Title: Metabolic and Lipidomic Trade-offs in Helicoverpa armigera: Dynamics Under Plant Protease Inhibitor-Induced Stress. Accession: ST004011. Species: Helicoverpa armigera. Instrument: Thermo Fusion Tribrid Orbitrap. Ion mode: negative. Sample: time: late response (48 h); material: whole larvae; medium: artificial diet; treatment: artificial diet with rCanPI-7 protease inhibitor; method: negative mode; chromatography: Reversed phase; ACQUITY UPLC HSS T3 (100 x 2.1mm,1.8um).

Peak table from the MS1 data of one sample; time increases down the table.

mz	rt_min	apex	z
834.5511	8.57	5.6e4	1
926.5204	8.57	5.1e4	-
318.9472	8.57	9.4e3	-
772.5143	8.60	8.1e4	-
1000.6158	8.60	5.1e4	1
1055.6142	8.60	3.2e4	1
879.5036	8.60	2.9e4	1
1039.6290	8.60	2.5e4	1
506.2433	8.60	2.1e4	-
447.3482	8.60	2.0e4	-
1064.5290	8.60	1.6e4	-
309.2800	8.60	1.5e4	-
409.2053	8.60	1.2e4	-
723.5535	8.60	1.0e4	-
1075.5824	8.63	8.4e4	1
841.5183	8.63	7.0e4	1
774.5338	8.63	6.3e4	1
909.5059	8.63	4.9e4	1
1097.5801	8.63	4.2e4	1
977.4930	8.63	3.1e4	1
928.5542	8.63	3.1e4	1
1043.5121	8.63	2.9e4	-
1045.4805	8.63	2.4e4	1
983.5876	8.63	2.3e4	1
831.4888	8.63	1.5e4	-
864.5980	8.63	1.5e4	-
443.2661	8.63	1.4e4	-
899.4766	8.63	1.2e4	-
1199.8710	8.63	1.1e4	-
730.5040	8.66	5.2e4	1
728.4883	8.66	5.0e4	-
701.4732	8.66	1.9e4	1
996.5421	8.66	1.6e4	1
588.1705	8.66	1.6e4	-
1019.5638	8.66	1.5e4	1
359.1535	8.66	1.5e4	-
769.4601	8.66	1.1e4	-
638.1529	8.66	1.0e4	-
1132.5159	8.66	9.8e3	-
737.4314	8.66	9.6e3	-
816.5404	8.69	4.3e4	1
565.4477	8.69	3.9e4	-
763.5001	8.69	2.6e4	1
427.2153	8.69	1.4e4	-
533.2797	8.69	1.2e4	-
736.5199	8.69	1.2e4	-
729.1787	8.69	1.1e4	-
855.5035	8.72	8.3e4	1
818.5565	8.72	6.1e4	1
755.5078	8.72	5.4e4	-
657.4853	8.72	3.1e4	1
439.3220	8.72	1.6e4	-
1048.5335	8.72	1.3e4	1
886.5434	8.72	1.3e4	-
611.4295	8.72	1.3e4	-
341.1457	8.72	1.0e4	-
691.5037	8.75	4.6e4	1
912.5594	8.75	4.1e4	1
809.4889	8.75	3.5e4	-
607.4221	8.75	2.6e4	1
729.4913	8.75	2.0e4	-
757.5227	8.78	6.2e4	1
978.5305	8.78	2.8e4	1
980.5463	8.78	2.4e4	1
727.4884	8.78	2.3e4	-
795.4759	8.78	1.4e4	1
1046.5180	8.78	1.3e4	1
557.2406	8.78	1.1e4	-
762.5356	8.78	1.0e4	-
1114.5054	8.78	9.4e3	-
693.4951	8.81	7.0e4	1
910.5433	8.81	4.4e4	1
623.3241	8.81	3.8e4	1
555.3112	8.81	1.8e4	-
863.4634	8.81	1.4e4	1
892.4934	8.81	1.2e4	-
623.4169	8.84	9.8e4	1
683.4661	8.84	2.9e4	-
619.4218	8.84	2.2e4	1
807.4728	8.84	2.1e4	1
613.3879	8.84	1.5e4	-
713.2933	8.84	1.5e4	-
691.3114	8.84	1.1e4	-
739.5127	8.87	2.0e4	-
819.4759	8.87	1.3e4	-
555.3161	8.87	1.3e4	-
1181.4542	8.87	1.1e4	-
597.3927	8.87	9.7e3	-
539.3415	8.90	9.1e4	1
707.3991	8.90	8.0e4	1
782.4770	8.90	4.9e4	1
729.3812	8.90	1.2e4	-
1113.4676	8.90	1.2e4	-
445.3325	8.90	1.0e4	-
870.5293	8.90	9.6e3	-
741.5198	8.93	1.2e4	-
775.3857	8.93	1.2e4	-
957.4661	8.96	6.6e4	1
1025.4537	8.96	5.3e4	-
569.4799	8.96	3.9e4	1
1093.4410	8.96	3.8e4	1
656.4022	8.96	3.7e4	1
721.4937	8.96	3.6e4	1
1161.4288	8.96	2.8e4	1
811.4629	8.96	2.5e4	1
947.4377	8.96	1.8e4	-
780.4823	8.96	1.7e4	-
770.4957	8.96	1.2e4	-
767.4875	8.99	5.8e4	1
743.4752	8.99	3.4e4	1
879.4502	8.99	2.2e4	1
581.3521	8.99	1.7e4	-
963.5832	8.99	1.3e4	-
505.3326	8.99	1.2e4	-
703.5044	8.99	1.1e4	-
738.5084	9.02	4.0e4	-
693.5426	9.02	2.3e4	1
776.5464	9.02	1.6e4	-
495.4057	9.02	1.4e4	-
733.5143	9.05	4.9e4	1
758.4773	9.05	4.1e4	1
711.5056	9.05	2.9e4	1
1026.4566	9.05	2.6e4	1
796.5137	9.05	2.2e4	-
341.3061	9.05	2.0e4	-
682.5470	9.05	2.0e4	-
571.4371	9.05	2.0e4	1
651.4365	9.05	1.3e4	-
787.4131	9.05	1.1e4	-
708.4610	9.05	1.1e4	-
846.5295	9.08	4.0e4	1
865.4288	9.08	2.8e4	1
629.4553	9.08	2.4e4	-
933.4162	9.08	1.9e4	1
864.5979	9.08	1.7e4	-
771.4256	9.08	1.6e4	1
609.4856	9.08	1.3e4	-
523.0894	9.08	1.3e4	-
1069.3905	9.08	9.4e3	-
578.8690	9.11	8.7e4	1
729.4542	9.11	5.7e4	1
635.4510	9.11	5.2e4	1
521.4213	9.11	4.1e4	1
797.4416	9.11	3.5e4	-
444.8910	9.11	3.3e4	-
703.4385	9.11	2.7e4	1
489.4163	9.11	1.7e4	-
364.8777	9.11	1.4e4	-
638.8249	9.11	1.1e4	-
839.4135	9.11	9.8e3	-
517.3900	9.11	9.6e3	-
627.4038	9.14	6.3e4	1
724.8729	9.14	6.1e4	-
646.8567	9.14	5.5e4	-
725.5003	9.14	4.7e4	1
714.8441	9.14	3.9e4	-
432.8651	9.14	1.9e4	-
860.8476	9.14	1.8e4	-
535.4371	9.14	1.6e4	-
850.8191	9.14	1.5e4	-
1001.4037	9.14	1.4e4	-
454.9270	9.14	1.3e4	-
526.8559	9.14	1.3e4	-
740.8469	9.14	1.3e4	-
819.3915	9.14	1.2e4	-
545.4214	9.14	1.1e4	-
786.8439	9.14	9.9e3	-
928.8350	9.14	9.5e3	-
523.4370	9.17	7.5e4	1
595.4849	9.17	6.3e4	1
589.9015	9.17	2.6e4	1
705.4200	9.17	2.2e4	-
654.4228	9.17	1.8e4	-
718.8563	9.17	1.7e4	-
636.8281	9.17	1.6e4	-
548.4410	9.17	1.2e4	-
662.8301	9.17	1.1e4	-
461.3638	9.17	1.1e4	-
391.8968	9.17	9.3e3	-
611.4087	9.20	1.1e5	1
802.4646	9.20	5.7e4	1
635.5011	9.20	5.0e4	1
556.4454	9.20	4.7e4	1
870.4517	9.20	4.1e4	1
791.5299	9.20	3.5e4	1
938.4393	9.20	3.3e4	1
672.8595	9.20	1.8e4	-
1006.4265	9.20	1.6e4	1
570.8372	9.20	1.2e4	-
855.5031	9.23	5.8e4	1
589.2975	9.23	4.8e4	1
647.5010	9.23	4.7e4	1
617.4209	9.23	2.6e4	1
410.3146	9.23	1.9e4	-
648.8531	9.23	1.8e4	-
798.4448	9.23	1.6e4	-
502.8499	9.23	1.3e4	-
643.4375	9.23	1.3e4	-
577.4236	9.23	1.1e4	-
877.5452	9.23	1.1e4	-
933.4665	9.23	9.6e3	-
725.8765	9.23	9.3e3	-
510.8814	9.26	9.6e4	1
811.5040	9.26	4.4e4	1
958.5039	9.26	3.6e4	1
746.4983	9.26	3.3e4	1
792.8605	9.26	3.3e4	-
689.4930	9.26	2.7e4	-
1026.4914	9.26	2.6e4	1
782.8316	9.26	2.4e4	-
469.9130	9.26	2.1e4	-
537.9006	9.26	1.9e4	-
1094.4789	9.26	1.8e4	1
704.8155	9.26	1.6e4	-
657.8889	9.26	1.6e4	-
1162.4660	9.26	1.5e4	1
607.3924	9.26	1.4e4	-
296.8903	9.26	1.2e4	-
808.8344	9.26	9.9e3	-
890.5168	9.29	6.2e4	1
569.3521	9.29	5.3e4	1
587.4685	9.29	4.6e4	1
681.5432	9.29	4.5e4	-
500.8528	9.29	2.3e4	-
927.5363	9.29	2.1e4	1
568.8405	9.29	2.0e4	-
605.8881	9.29	1.6e4	-
716.8408	9.29	1.3e4	-
522.9147	9.29	1.2e4	-
717.4720	9.29	1.2e4	-
498.9149	9.29	1.0e4	-
693.4951	9.32	6.9e4	-
409.3112	9.32	6.5e4	-
899.4910	9.32	4.6e4	1
661.4824	9.32	3.2e4	-
883.4522	9.32	2.3e4	1
785.4882	9.32	2.1e4	1
517.2665	9.32	1.7e4	-
1103.4530	9.32	1.7e4	-
640.8396	9.32	9.7e3	-
671.5113	9.35	1.1e5	1
881.5190	9.35	4.8e4	1
741.5528	9.35	4.4e4	1
967.4787	9.35	2.2e4	-
617.4668	9.35	2.1e4	-
731.5067	9.35	1.9e4	-
333.9381	9.35	1.7e4	-
710.4849	9.35	1.6e4	-
524.4306	9.35	1.3e4	-
809.5403	9.35	1.0e4	-
656.8854	9.38	1.0e5	-
993.4940	9.38	2.2e4	1
697.4536	9.38	1.9e4	-
1061.4818	9.38	1.8e4	1
1129.4684	9.38	1.4e4	-
434.8623	9.38	1.2e4	-
813.5085	9.38	1.1e4	-
687.4977	9.41	9.7e4	1
707.4662	9.41	3.8e4	1
714.5167	9.41	3.1e4	1
912.5588	9.41	3.1e4	1
659.4655	9.41	3.1e4	1
980.5458	9.41	2.2e4	1
765.5143	9.41	2.0e4	1
411.3843	9.41	1.5e4	-
690.4972	9.41	1.5e4	-
662.4858	9.41	1.4e4	-
1048.5335	9.41	1.4e4	-
784.4754	9.41	1.3e4	-
926.5093	9.41	1.2e4	-
669.4952	9.44	9.1e4	1
705.5194	9.44	7.9e4	1
677.5001	9.44	7.9e4	1
549.2201	9.44	6.7e4	1
818.5561	9.44	5.5e4	1
667.4712	9.44	3.7e4	1
647.4777	9.44	2.1e4	-
445.3900	9.44	1.9e4	-
435.3611	9.44	1.6e4	-
769.4019	9.44	1.1e4	-
886.5428	9.44	1.1e4	-
711.4435	9.47	9.3e4	1
779.4315	9.47	5.9e4	1
473.3637	9.47	5.4e4	1
847.4184	9.47	3.5e4	1
915.4047	9.47	2.0e4	1
681.4226	9.47	1.9e4	1
701.4132	9.47	1.8e4	-
633.4271	9.47	1.8e4	1
826.5608	9.47	1.6e4	-
694.4905	9.47	1.4e4	-
1125.4428	9.47	1.4e4	1
367.9065	9.47	1.4e4	-
1051.3806	9.47	1.3e4	-
638.4638	9.47	9.2e3	-
853.4942	9.50	7.4e4	1
685.4822	9.50	6.6e4	1
735.5298	9.50	5.8e4	1
611.4449	9.50	4.4e4	1
809.4885	9.50	4.1e4	1
712.5009	9.50	3.5e4	1
796.5137	9.50	3.2e4	1
581.4791	9.50	3.1e4	1
989.4687	9.50	3.1e4	1
1057.4567	9.50	2.2e4	1
983.3929	9.50	1.8e4	1
775.4782	9.50	1.7e4	-
696.4615	9.50	1.5e4	-
838.5240	9.50	1.4e4	-
791.4784	9.50	1.4e4	1
820.4360	9.50	1.4e4	-
575.4950	9.50	1.4e4	-
843.5334	9.50	1.2e4	-
843.4657	9.50	1.2e4	-
551.4590	9.50	1.1e4	-
740.5240	9.53	4.9e4	1
775.5473	9.53	2.3e4	-
752.4490	9.53	2.2e4	-
733.5748	9.53	2.1e4	-
665.4554	9.53	1.7e4	1
777.4171	9.53	1.7e4	-
810.5290	9.53	1.5e4	1
756.4836	9.53	1.4e4	1
806.4989	9.53	1.2e4	-
1193.4311	9.53	1.2e4	-
735.4518	9.53	1.1e4	-
947.3969	9.53	1.0e4	-
879.4631	9.56	2.8e4	1
455.1020	9.56	2.6e4	-
649.5174	9.56	1.2e4	-
802.5611	9.56	1.2e4	-
727.4884	9.56	1.1e4	-
579.4396	9.60	7.3e4	1
811.4751	9.60	5.6e4	1
837.4910	9.60	4.4e4	1
862.5819	9.60	3.3e4	1
647.4273	9.60	3.1e4	1
947.4504	9.60	2.5e4	1
1135.7085	9.60	2.4e4	1
715.4151	9.60	2.1e4	1
973.4659	9.60	2.0e4	1
850.4862	9.60	2.0e4	1
655.4220	9.60	1.8e4	-
783.4025	9.60	1.7e4	1
659.4787	9.60	1.6e4	-
851.3901	9.60	1.6e4	-
1015.4376	9.60	1.5e4	-
803.1974	9.60	1.4e4	-
692.4748	9.60	1.3e4	-
644.5348	9.60	1.1e4	-
1041.4529	9.60	1.1e4	-
819.5271	9.60	1.0e4	-
345.1043	9.60	1.0e4	-
758.5350	9.63	3.8e4	-
766.5031	9.63	3.5e4	1
537.4527	9.63	3.4e4	1
423.3093	9.63	2.0e4	-
617.4410	9.63	1.9e4	-
789.4618	9.63	1.8e4	1
1134.6974	9.63	1.5e4	-
740.4876	9.63	1.1e4	-
729.5043	9.66	1.0e5	1
747.5298	9.66	6.1e4	1
797.4917	9.66	5.5e4	1
865.4790	9.66	3.6e4	1
905.4787	9.66	2.8e4	1
933.4665	9.66	2.5e4	-
881.4674	9.66	2.0e4	-
840.5013	9.66	1.8e4	-
731.4699	9.66	1.2e4	-
891.4946	9.69	8.7e4	1
745.4925	9.69	5.5e4	-
551.3746	9.69	5.3e4	1
780.5189	9.69	5.1e4	1
778.4645	9.69	4.4e4	1
959.4820	9.69	4.2e4	1
1027.4691	9.69	3.7e4	1
547.4372	9.69	3.5e4	1
846.4520	9.69	2.8e4	1
1095.4563	9.69	2.7e4	1
813.4794	9.69	2.4e4	1
663.4826	9.69	1.9e4	1
1163.4434	9.69	1.8e4	-
949.4542	9.69	1.7e4	-
381.3375	9.69	1.6e4	-
379.2687	9.69	1.6e4	-
257.0519	9.69	1.4e4	-
519.4057	9.69	1.3e4	-
908.4886	9.69	1.1e4	-
655.4830	9.69	1.1e4	-
828.4811	9.72	3.2e4	1
723.5099	9.72	2.8e4	1
643.5313	9.72	2.6e4	-
621.5102	9.72	2.0e4	-
984.5200	9.72	1.9e4	1
896.4683	9.72	1.9e4	-
587.4326	9.72	1.7e4	-
731.4883	9.72	1.7e4	1
651.3554	9.72	1.7e4	-
299.0988	9.72	1.5e4	-
